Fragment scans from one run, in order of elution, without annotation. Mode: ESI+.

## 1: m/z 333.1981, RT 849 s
<peaks>
(69.0322,22)
(81.0690,21)
(91.0543,19)
(93.0700,91)
(105.0708,22)
(109.0282,20)
(119.0852,77)
(121.1024,33)
(123.1173,24)
(145.1026,16)
(157.1015,28)
(159.1174,65)
(185.1332,42)
(193.0871,34)
(195.1176,30)
(213.1276,100)
(214.1332,20)
(297.1800,16)
</peaks>

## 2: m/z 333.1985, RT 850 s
<peaks>
(69.0330,19)
(81.0697,17)
(91.0546,14)
(93.0703,96)
(105.0703,26)
(109.0291,21)
(119.0852,79)
(121.1008,33)
(123.1166,18)
(143.0850,22)
(157.1013,26)
(159.1166,69)
(185.1315,40)
(193.0864,37)
(195.1164,47)
(213.1266,100)
(214.1311,17)
(269.1885,16)
</peaks>

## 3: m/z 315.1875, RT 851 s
<peaks>
(69.0311,18)
(79.0512,16)
(81.0671,28)
(93.0709,40)
(105.0690,27)
(119.0866,29)
(121.1021,25)
(131.0856,30)
(133.0998,23)
(143.0870,14)
(145.1011,18)
(157.0978,21)
(159.1177,100)
(183.1147,14)
(185.1322,52)
(195.1147,23)
(213.1266,69)
(269.1903,22)
</peaks>

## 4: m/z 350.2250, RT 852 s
<peaks>
(69.0334,12)
(81.0693,21)
(93.0695,91)
(105.0695,18)
(119.0844,86)
(121.1026,29)
(123.1163,17)
(151.1108,19)
(157.1006,17)
(159.1173,82)
(185.1327,31)
(193.0869,67)
(195.1178,37)
(213.1279,100)
(214.1279,18)
(269.1899,39)
(279.1709,13)
(297.1856,46)
</peaks>

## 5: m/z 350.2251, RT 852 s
<peaks>
(81.0695,15)
(93.0703,80)
(95.0855,12)
(119.0854,63)
(121.0642,14)
(121.1005,46)
(151.0743,13)
(151.1102,17)
(157.0996,22)
(159.1165,62)
(185.1317,34)
(193.0863,59)
(195.1174,35)
(213.1273,100)
(214.1309,14)
(251.1754,14)
(269.1905,39)
(297.1837,44)
</peaks>

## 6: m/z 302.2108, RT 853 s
<peaks>
(81.0714,40)
(93.0704,23)
(95.0864,26)
(105.0694,54)
(107.0850,34)
(109.1020,23)
(119.0855,100)
(121.1004,27)
(131.0841,19)
(133.1031,21)
(143.0865,18)
(145.1011,24)
(157.1009,34)
(159.1192,45)
(161.1313,20)
(185.1311,29)
(199.1497,36)
(255.2097,48)
</peaks>

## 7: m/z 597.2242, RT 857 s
<peaks>
(81.0686,15)
(137.1345,27)
(157.1004,14)
(165.1281,18)
(183.1314,17)
(253.1913,14)
(255.2117,14)
(299.2012,13)
(331.0776,67)
(332.0813,12)
(371.0786,100)
(372.0744,22)
(397.0940,39)
(415.0913,19)
(477.1353,12)
(551.2354,20)
(579.2213,55)
(580.2255,21)
</peaks>

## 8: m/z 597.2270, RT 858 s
<peaks>
(81.0692,13)
(137.1317,20)
(253.1934,11)
(281.1914,7)
(331.0824,48)
(332.0898,10)
(343.0748,7)
(371.0765,96)
(372.0860,11)
(397.0913,35)
(397.1703,7)
(398.0963,9)
(415.1096,17)
(416.1009,8)
(551.2327,8)
(579.2215,50)
(580.2280,13)
(597.2336,100)
</peaks>

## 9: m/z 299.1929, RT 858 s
<peaks>
(69.0695,13)
(81.0695,31)
(93.0689,24)
(95.0854,24)
(105.0691,59)
(107.0844,28)
(109.0999,18)
(119.0853,100)
(121.1005,13)
(123.1152,12)
(133.1001,14)
(143.0829,17)
(145.1017,37)
(157.1028,33)
(159.1160,68)
(185.1299,13)
(199.1470,14)
(255.2104,24)
</peaks>

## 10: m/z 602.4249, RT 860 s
<peaks>
(81.0698,39)
(105.0695,26)
(119.0845,46)
(121.1003,22)
(133.0998,16)
(145.1018,16)
(149.1345,16)
(157.1016,17)
(159.1156,26)
(161.1302,24)
(199.1535,19)
(233.1495,19)
(245.1544,19)
(255.2112,100)
(256.2141,19)
(265.2011,17)
(283.2068,31)
(301.2185,79)
</peaks>

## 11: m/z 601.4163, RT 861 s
<peaks>
(81.0689,24)
(95.0844,11)
(105.0694,27)
(119.0863,43)
(121.1008,13)
(145.1006,13)
(147.1171,12)
(157.1012,19)
(159.1160,32)
(161.1311,16)
(163.1486,15)
(199.1483,18)
(245.1549,16)
(255.2117,100)
(256.2141,23)
(283.2043,30)
(301.2158,70)
(302.2234,13)
</peaks>

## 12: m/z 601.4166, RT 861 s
<peaks>
(81.0700,17)
(105.0696,24)
(107.0855,12)
(119.0856,42)
(121.1016,11)
(133.1006,13)
(145.1015,11)
(149.1319,13)
(159.1149,21)
(161.1322,17)
(163.1483,16)
(199.1473,16)
(245.1552,14)
(255.2104,100)
(256.2128,23)
(283.2047,29)
(301.2163,67)
(302.2192,17)
</peaks>

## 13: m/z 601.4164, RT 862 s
<peaks>
(81.0698,16)
(105.0703,22)
(107.0858,10)
(119.0856,41)
(121.1008,10)
(133.0999,10)
(145.1009,10)
(149.1327,12)
(159.1166,21)
(161.1332,11)
(163.1481,12)
(199.1489,13)
(245.1525,11)
(255.2106,100)
(256.2144,19)
(283.2063,29)
(301.2164,64)
(302.2191,15)
</peaks>

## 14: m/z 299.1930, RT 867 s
<peaks>
(69.0693,28)
(81.0699,91)
(93.0702,45)
(95.0848,53)
(105.0699,67)
(107.0858,49)
(109.1005,32)
(119.0852,100)
(121.1015,40)
(133.1002,30)
(145.1013,35)
(147.1169,24)
(157.0991,32)
(159.1166,58)
(161.1314,32)
(187.1485,21)
(199.1473,43)
(255.2101,62)
</peaks>

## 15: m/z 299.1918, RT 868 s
<peaks>
(81.0697,81)
(91.0548,21)
(93.0706,45)
(95.0862,41)
(105.0698,59)
(107.0849,50)
(109.1006,25)
(119.0858,100)
(121.1005,36)
(131.0860,22)
(133.1012,30)
(145.1008,48)
(147.1157,25)
(157.1016,28)
(159.1155,52)
(161.1332,21)
(199.1489,40)
(255.2104,48)
</peaks>

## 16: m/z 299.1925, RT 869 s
<peaks>
(79.0534,24)
(81.0694,79)
(93.0699,44)
(95.0851,38)
(105.0698,69)
(107.0859,51)
(109.1008,30)
(119.0847,100)
(121.1004,29)
(131.0858,24)
(133.0994,29)
(145.1018,48)
(157.1007,34)
(159.1183,51)
(161.1310,24)
(185.1308,26)
(199.1476,39)
(255.2124,56)
</peaks>

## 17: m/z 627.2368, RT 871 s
<peaks>
(137.1324,27)
(223.1893,7)
(291.2025,6)
(361.1002,31)
(373.0824,5)
(399.0977,6)
(401.0849,56)
(402.0840,13)
(427.1028,23)
(445.1161,13)
(507.1760,5)
(508.2252,5)
(591.2244,5)
(601.1286,6)
(609.2429,31)
(610.2388,9)
(610.3076,8)
(627.2402,100)
</peaks>

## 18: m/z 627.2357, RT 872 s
<peaks>
(81.0678,10)
(110.0350,8)
(137.1306,22)
(165.1276,15)
(165.1905,9)
(291.1915,9)
(361.0909,58)
(362.0952,12)
(373.1022,9)
(401.0868,100)
(402.0910,21)
(402.1644,9)
(427.1058,37)
(445.1098,43)
(507.1819,10)
(609.2405,62)
(610.2426,32)
(610.3724,10)
</peaks>

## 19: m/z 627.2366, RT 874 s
<peaks>
(81.0706,9)
(121.1015,10)
(137.1342,21)
(139.0699,9)
(161.1339,9)
(361.0905,55)
(362.1013,19)
(373.0797,14)
(401.0899,100)
(402.0952,29)
(402.1929,9)
(403.1043,14)
(427.1014,45)
(428.1200,12)
(445.1146,38)
(445.1795,12)
(609.2327,52)
(610.2308,21)
</peaks>

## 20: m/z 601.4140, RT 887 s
<peaks>
(81.0704,16)
(105.0674,20)
(107.0843,12)
(119.0857,31)
(121.1017,19)
(145.0979,11)
(149.1373,16)
(157.0975,11)
(159.1149,29)
(160.1212,15)
(173.1313,15)
(231.1337,11)
(233.1524,15)
(245.1543,11)
(255.2091,100)
(256.2108,21)
(283.2044,28)
(301.2134,53)
</peaks>

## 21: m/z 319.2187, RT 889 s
<peaks>
(81.0709,14)
(95.0864,13)
(105.0695,18)
(109.1011,14)
(119.0866,31)
(131.0852,16)
(145.1010,25)
(147.1172,16)
(159.1159,47)
(185.1299,13)
(187.1492,56)
(188.1493,14)
(201.1637,38)
(203.1444,13)
(255.2115,39)
(273.2212,100)
(274.2273,28)
(301.2164,44)
</peaks>

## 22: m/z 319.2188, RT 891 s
<peaks>
(81.0688,18)
(93.0699,14)
(99.0811,18)
(105.0694,16)
(109.1011,12)
(119.0858,16)
(131.0866,13)
(145.1005,23)
(147.1156,17)
(159.1168,40)
(187.1481,56)
(201.1658,36)
(203.1430,14)
(255.2105,49)
(273.2206,100)
(274.2273,20)
(301.2182,43)
(302.2171,12)
</peaks>

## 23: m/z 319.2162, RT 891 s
<peaks>
(81.0683,18)
(95.0865,18)
(105.0692,22)
(107.0873,17)
(119.0836,28)
(131.0875,13)
(133.1020,16)
(145.1003,29)
(159.1163,28)
(173.1314,17)
(187.1489,53)
(201.1640,26)
(255.2131,35)
(257.2251,12)
(273.2207,100)
(274.2245,17)
(301.2162,47)
(302.2191,14)
</peaks>

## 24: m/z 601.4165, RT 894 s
<peaks>
(81.0690,22)
(95.0861,14)
(105.0701,17)
(109.1013,14)
(119.0857,52)
(121.0999,13)
(133.1013,15)
(145.1012,21)
(157.1005,50)
(159.1170,47)
(199.1463,21)
(233.1530,18)
(245.1557,28)
(255.2113,96)
(256.2135,20)
(283.2062,47)
(301.2158,100)
(302.2169,22)
</peaks>

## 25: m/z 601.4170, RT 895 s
<peaks>
(81.0699,24)
(95.0850,17)
(105.0701,17)
(119.0853,55)
(123.1166,17)
(145.1012,24)
(149.1348,15)
(157.1016,50)
(159.1170,52)
(199.1485,21)
(233.1535,22)
(245.1540,27)
(255.2108,82)
(256.2167,18)
(265.1943,14)
(283.2054,47)
(301.2176,100)
(302.2192,24)
</peaks>

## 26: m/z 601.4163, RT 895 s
<peaks>
(81.0700,27)
(105.0699,15)
(109.1015,14)
(119.0856,59)
(123.1167,15)
(133.1003,15)
(145.1006,24)
(157.1007,51)
(159.1169,56)
(199.1479,25)
(233.1532,19)
(245.1538,28)
(255.2107,95)
(256.2150,19)
(265.1947,14)
(283.2058,49)
(301.2159,100)
(302.2200,22)
</peaks>

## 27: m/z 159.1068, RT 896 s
<peaks>
(79.0530,12)
(91.0539,35)
(103.0533,8)
(105.0709,73)
(106.0735,10)
(115.0543,29)
(116.0612,12)
(117.0701,33)
(119.0853,32)
(128.0622,19)
(129.0702,100)
(130.0781,22)
(131.0863,30)
(141.0716,23)
(142.0766,42)
(143.0800,20)
(144.0944,53)
(145.0977,7)
</peaks>

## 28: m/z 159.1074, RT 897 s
<peaks>
(67.0536,5)
(77.0388,6)
(79.0543,11)
(91.0549,28)
(105.0696,55)
(106.0712,6)
(115.0545,25)
(116.0620,19)
(117.0704,23)
(119.0858,24)
(128.0591,17)
(129.0696,100)
(130.0773,35)
(131.0860,34)
(141.0705,22)
(142.0760,33)
(143.0818,16)
(144.0947,29)
</peaks>

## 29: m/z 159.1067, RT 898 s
<peaks>
(67.0551,8)
(79.0530,10)
(91.0538,35)
(92.0607,7)
(105.0700,97)
(115.0544,41)
(116.0629,21)
(117.0697,30)
(119.0838,31)
(128.0610,18)
(129.0693,100)
(130.0776,47)
(131.0843,40)
(132.0872,7)
(141.0704,27)
(142.0759,48)
(143.0838,38)
(144.0916,54)
</peaks>

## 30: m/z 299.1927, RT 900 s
<peaks>
(81.0697,32)
(93.0699,22)
(95.0864,19)
(105.0698,52)
(107.0857,18)
(109.1018,14)
(119.0854,100)
(121.1027,18)
(133.1015,15)
(143.0850,13)
(145.1008,37)
(147.1190,13)
(157.1011,36)
(159.1168,51)
(171.1158,14)
(185.1315,14)
(199.1462,24)
(255.2114,39)
</peaks>

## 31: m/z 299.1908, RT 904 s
<peaks>
(69.0684,18)
(81.0694,44)
(93.0712,25)
(95.0861,19)
(105.0684,52)
(107.0872,26)
(109.1021,26)
(119.0856,100)
(121.1013,20)
(143.0837,25)
(145.1011,36)
(147.1170,16)
(157.1003,46)
(159.1164,65)
(161.1306,16)
(171.1177,19)
(199.1477,31)
(255.2115,43)
</peaks>

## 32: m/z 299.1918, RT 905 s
<peaks>
(81.0690,29)
(91.0546,15)
(93.0694,26)
(95.0846,18)
(105.0701,34)
(107.0848,21)
(109.1006,23)
(119.0848,100)
(121.0988,20)
(131.0853,17)
(143.0848,22)
(145.0994,31)
(157.1026,31)
(159.1194,41)
(171.1160,18)
(185.1341,20)
(199.1479,30)
(255.2071,35)
</peaks>

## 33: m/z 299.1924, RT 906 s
<peaks>
(69.0690,21)
(81.0699,28)
(93.0695,23)
(95.0850,23)
(105.0700,52)
(107.0850,42)
(109.1000,29)
(119.0851,100)
(121.1017,23)
(131.0872,18)
(133.1011,20)
(143.0853,24)
(145.1013,42)
(147.1195,19)
(157.0986,53)
(159.1145,79)
(199.1462,40)
(255.2144,45)
</peaks>

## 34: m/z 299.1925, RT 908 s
<peaks>
(69.0690,28)
(81.0688,51)
(93.0698,26)
(95.0853,29)
(105.0706,65)
(107.0862,22)
(109.1016,26)
(119.0851,100)
(131.0833,19)
(143.0815,44)
(145.1034,52)
(157.1016,44)
(159.1158,82)
(161.1325,23)
(171.1171,19)
(185.1302,21)
(199.1469,28)
(255.2127,58)
</peaks>

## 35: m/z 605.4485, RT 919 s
<peaks>
(95.0863,21)
(119.0860,23)
(121.1013,27)
(135.1159,22)
(137.0943,19)
(159.1180,40)
(161.1331,37)
(193.1573,86)
(257.2256,37)
(285.2228,63)
(303.2327,60)
(304.2328,18)
(445.3484,42)
(446.3476,20)
(569.4382,100)
(570.4468,51)
(587.4409,60)
(588.4496,29)
</peaks>

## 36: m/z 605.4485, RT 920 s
<peaks>
(81.0700,20)
(95.0854,18)
(109.1007,21)
(121.1017,17)
(137.0950,20)
(159.1178,39)
(161.1316,36)
(193.1578,84)
(257.2290,32)
(285.2200,57)
(286.2248,21)
(303.2318,64)
(445.3465,41)
(551.4251,18)
(569.4354,100)
(570.4412,37)
(587.4443,55)
(588.4552,21)
</peaks>

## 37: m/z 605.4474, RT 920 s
<peaks>
(81.0702,23)
(109.1015,16)
(119.0863,25)
(137.0951,20)
(159.1179,34)
(161.1329,44)
(193.1582,73)
(257.2240,30)
(285.2197,69)
(303.2306,54)
(445.3471,44)
(541.4411,19)
(551.4258,16)
(569.4354,100)
(570.4362,42)
(587.4473,52)
(588.4478,26)
(605.4523,16)
</peaks>

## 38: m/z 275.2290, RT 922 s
<peaks>
(95.0864,10)
(105.0712,8)
(107.0809,6)
(117.0719,5)
(119.0826,6)
(121.0283,4)
(131.0868,21)
(135.1100,5)
(145.0964,4)
(149.1223,5)
(159.1165,100)
(160.1189,16)
(161.1268,5)
(173.1328,39)
(174.1329,5)
(201.1664,7)
(202.1683,12)
(203.1842,7)
</peaks>

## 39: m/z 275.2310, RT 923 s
<peaks>
(81.0698,5)
(83.0869,6)
(91.0556,5)
(93.0699,7)
(105.0720,8)
(107.0877,10)
(119.0849,5)
(131.0856,19)
(132.0869,6)
(145.1001,13)
(159.1172,100)
(160.1215,13)
(173.1337,32)
(174.1361,6)
(176.1915,5)
(187.1517,8)
(201.1679,9)
(229.1915,5)
</peaks>

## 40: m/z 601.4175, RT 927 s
<peaks>
(81.0690,39)
(95.0831,30)
(119.0862,35)
(121.1003,21)
(137.1332,73)
(145.1063,26)
(147.0795,28)
(159.1207,34)
(165.0895,46)
(199.1468,27)
(201.1637,16)
(233.1548,26)
(245.1561,22)
(255.2117,77)
(283.2077,36)
(301.2147,100)
(302.2215,21)
(303.2296,16)
</peaks>

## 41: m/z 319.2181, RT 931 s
<peaks>
(81.0703,52)
(95.0855,32)
(105.0700,43)
(107.0859,31)
(119.0856,65)
(120.0877,19)
(131.0840,27)
(143.0859,18)
(145.1006,18)
(159.1190,100)
(173.1317,21)
(185.1313,20)
(187.1490,51)
(201.1666,29)
(255.2074,27)
(273.2203,49)
(274.2199,17)
(301.2205,25)
</peaks>

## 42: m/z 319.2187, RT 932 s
<peaks>
(81.0689,28)
(93.0698,21)
(95.0850,28)
(105.0707,32)
(107.0859,35)
(119.0843,81)
(121.1026,19)
(145.1002,34)
(157.0987,17)
(159.1172,100)
(161.1328,26)
(171.1147,17)
(185.1340,19)
(187.1468,59)
(201.1622,39)
(255.2099,46)
(273.2230,65)
(301.2204,20)
</peaks>

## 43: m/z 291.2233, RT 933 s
<peaks>
(81.0704,4)
(93.0676,5)
(95.0863,5)
(131.0912,10)
(137.1322,4)
(159.1166,100)
(160.1177,14)
(173.1298,23)
(201.1626,5)
(215.1373,4)
(227.1736,6)
(245.1914,4)
</peaks>

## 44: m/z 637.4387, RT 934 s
<peaks>
(119.0850,24)
(145.1043,11)
(157.1019,11)
(159.1185,26)
(161.1317,14)
(187.1426,12)
(197.1315,10)
(213.1682,10)
(255.2118,34)
(273.2215,100)
(274.2278,29)
(283.2040,13)
(283.2372,10)
(291.2324,26)
(292.2294,11)
(301.2171,36)
(319.2258,35)
(320.2339,18)
</peaks>

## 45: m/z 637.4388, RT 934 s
<peaks>
(113.0932,7)
(119.0847,27)
(159.1172,20)
(161.1324,10)
(185.1281,8)
(187.1488,20)
(197.1358,10)
(201.1571,10)
(245.1904,7)
(255.2101,23)
(256.2111,10)
(273.2216,100)
(274.2297,23)
(283.2051,15)
(291.2313,29)
(301.2190,33)
(302.2176,8)
(319.2274,35)
</peaks>

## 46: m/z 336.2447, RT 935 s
<peaks>
(81.0690,37)
(93.0682,18)
(95.0869,16)
(105.0710,31)
(107.0844,26)
(119.0858,100)
(121.1002,26)
(133.1015,14)
(135.1165,15)
(145.1037,23)
(159.1184,84)
(161.1303,33)
(171.1186,16)
(173.1297,15)
(185.1308,16)
(187.1472,31)
(197.1324,18)
(255.2088,14)
</peaks>

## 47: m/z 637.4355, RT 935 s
<peaks>
(119.0852,19)
(121.1015,8)
(145.1023,9)
(159.1163,29)
(161.1298,9)
(171.1143,7)
(187.1465,10)
(197.1298,12)
(201.1662,6)
(255.2101,40)
(273.2225,100)
(274.2244,21)
(283.2071,10)
(291.2313,28)
(292.2307,7)
(301.2156,44)
(302.2145,8)
(319.2278,23)
</peaks>

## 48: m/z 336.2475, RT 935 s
<peaks>
(81.0688,23)
(91.0543,19)
(93.0691,22)
(95.0858,15)
(105.0697,51)
(107.0854,22)
(119.0868,100)
(120.0881,19)
(121.1018,20)
(131.0847,18)
(133.1011,25)
(135.1138,21)
(145.1028,22)
(159.1165,59)
(161.1326,28)
(171.1137,18)
(187.1483,47)
(197.1322,18)
</peaks>

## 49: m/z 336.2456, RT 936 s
<peaks>
(81.0701,37)
(93.0690,18)
(95.0865,23)
(105.0705,37)
(107.0868,38)
(109.1026,20)
(119.0863,93)
(121.1004,31)
(135.1151,22)
(145.1031,27)
(153.0928,19)
(157.0996,25)
(159.1177,100)
(161.1355,27)
(171.1220,19)
(187.1509,26)
(197.1337,29)
(201.1605,22)
</peaks>

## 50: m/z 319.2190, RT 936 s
<peaks>
(81.0696,28)
(93.0700,15)
(105.0693,37)
(107.0861,17)
(119.0852,62)
(121.1035,20)
(145.1013,22)
(147.1138,15)
(159.1171,100)
(161.1330,21)
(173.1321,30)
(185.1317,16)
(187.1479,40)
(197.1333,15)
(201.1655,35)
(255.2107,31)
(273.2237,50)
(301.2156,24)
</peaks>

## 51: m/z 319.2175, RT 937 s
<peaks>
(81.0698,27)
(95.0856,17)
(105.0700,24)
(107.0860,13)
(119.0846,59)
(121.1007,19)
(133.1001,17)
(145.1013,24)
(147.1166,14)
(159.1173,100)
(160.1207,15)
(161.1318,20)
(173.1339,19)
(187.1489,42)
(201.1641,34)
(255.2095,21)
(273.2217,41)
(301.2168,19)
</peaks>

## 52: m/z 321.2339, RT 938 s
<peaks>
(69.0689,40)
(81.0701,47)
(93.0692,40)
(95.0842,55)
(105.0699,55)
(107.0829,42)
(119.0861,87)
(120.0859,24)
(121.1032,32)
(145.1008,35)
(159.1176,100)
(160.1185,46)
(161.1297,40)
(187.1475,51)
(201.1644,39)
(255.2120,25)
(273.2210,35)
(274.2244,40)
</peaks>

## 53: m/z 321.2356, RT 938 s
<peaks>
(69.0700,31)
(81.0688,60)
(93.0710,49)
(95.0859,61)
(99.0797,36)
(105.0697,46)
(107.0851,30)
(119.0844,100)
(121.1042,34)
(145.1020,22)
(147.1095,22)
(159.1167,80)
(160.1174,37)
(187.1471,32)
(201.1626,23)
(255.2088,27)
(273.2185,26)
(274.2248,26)
</peaks>

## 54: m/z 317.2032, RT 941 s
<peaks>
(69.0693,25)
(81.0694,43)
(91.0540,21)
(93.0696,75)
(95.0855,29)
(105.0702,66)
(107.0855,73)
(119.0855,68)
(121.0657,25)
(121.1009,45)
(131.0854,24)
(135.0811,25)
(147.1158,32)
(157.1000,21)
(159.1164,59)
(161.1322,100)
(171.1146,25)
(189.1280,41)
</peaks>

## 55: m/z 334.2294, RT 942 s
<peaks>
(69.0692,16)
(81.0689,33)
(93.0707,100)
(105.0689,32)
(107.0858,35)
(119.0855,43)
(121.1015,58)
(123.1162,50)
(131.0841,15)
(133.1026,16)
(147.1173,30)
(157.1016,15)
(159.1182,23)
(161.1308,23)
(197.1343,31)
(199.1482,15)
(243.1357,21)
(299.1974,18)
</peaks>

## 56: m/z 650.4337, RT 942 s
<peaks>
(119.0858,2)
(195.1033,3)
(197.1295,2)
(199.1469,2)
(207.1390,3)
(231.1359,2)
(243.1405,3)
(253.1916,5)
(255.2114,4)
(271.2028,2)
(281.1906,6)
(299.2004,34)
(300.2036,8)
(317.2109,100)
(318.2149,22)
(319.2158,2)
(334.2387,6)
(335.2339,2)
</peaks>

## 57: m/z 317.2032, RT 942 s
<peaks>
(69.0695,29)
(81.0693,37)
(91.0547,25)
(93.0698,88)
(95.0851,25)
(105.0705,66)
(107.0854,79)
(119.0854,61)
(121.1014,39)
(133.1006,20)
(137.0957,21)
(147.1159,29)
(157.0994,20)
(159.1173,27)
(161.1322,100)
(171.1164,22)
(189.1278,39)
(197.1317,26)
</peaks>

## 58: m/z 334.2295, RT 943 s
<peaks>
(69.0690,14)
(81.0694,26)
(93.0696,100)
(95.0853,20)
(105.0698,39)
(107.0864,39)
(119.0848,38)
(121.1011,50)
(123.1171,47)
(133.1017,17)
(147.1157,28)
(151.1114,17)
(157.1021,23)
(159.1171,22)
(161.1344,30)
(177.0903,17)
(197.1317,21)
(253.1973,16)
</peaks>

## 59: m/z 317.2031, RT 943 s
<peaks>
(69.0695,24)
(79.0537,16)
(81.0694,36)
(91.0546,23)
(93.0697,75)
(95.0853,19)
(105.0699,51)
(107.0855,71)
(119.0851,55)
(121.1006,39)
(133.1010,20)
(137.0949,18)
(147.1164,30)
(157.1006,16)
(161.1322,100)
(171.1161,17)
(189.1263,37)
(197.1323,18)
</peaks>

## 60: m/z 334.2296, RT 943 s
<peaks>
(81.0695,35)
(91.0527,21)
(93.0701,100)
(105.0698,36)
(107.0858,43)
(119.0863,42)
(121.1013,46)
(123.1163,56)
(131.0860,16)
(133.1023,19)
(147.1164,37)
(157.1013,25)
(159.1166,20)
(161.1311,39)
(177.0916,21)
(197.1322,27)
(199.1482,18)
(253.1917,19)
</peaks>

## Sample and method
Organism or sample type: Eremophila miniata
Mass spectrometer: micrOTOF-Q II
Study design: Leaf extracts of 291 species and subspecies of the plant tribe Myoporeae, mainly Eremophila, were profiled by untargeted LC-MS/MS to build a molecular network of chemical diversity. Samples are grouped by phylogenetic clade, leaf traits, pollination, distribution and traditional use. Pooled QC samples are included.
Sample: material: leaf extract; phylogenetic clade: h10; setting: eremean
Data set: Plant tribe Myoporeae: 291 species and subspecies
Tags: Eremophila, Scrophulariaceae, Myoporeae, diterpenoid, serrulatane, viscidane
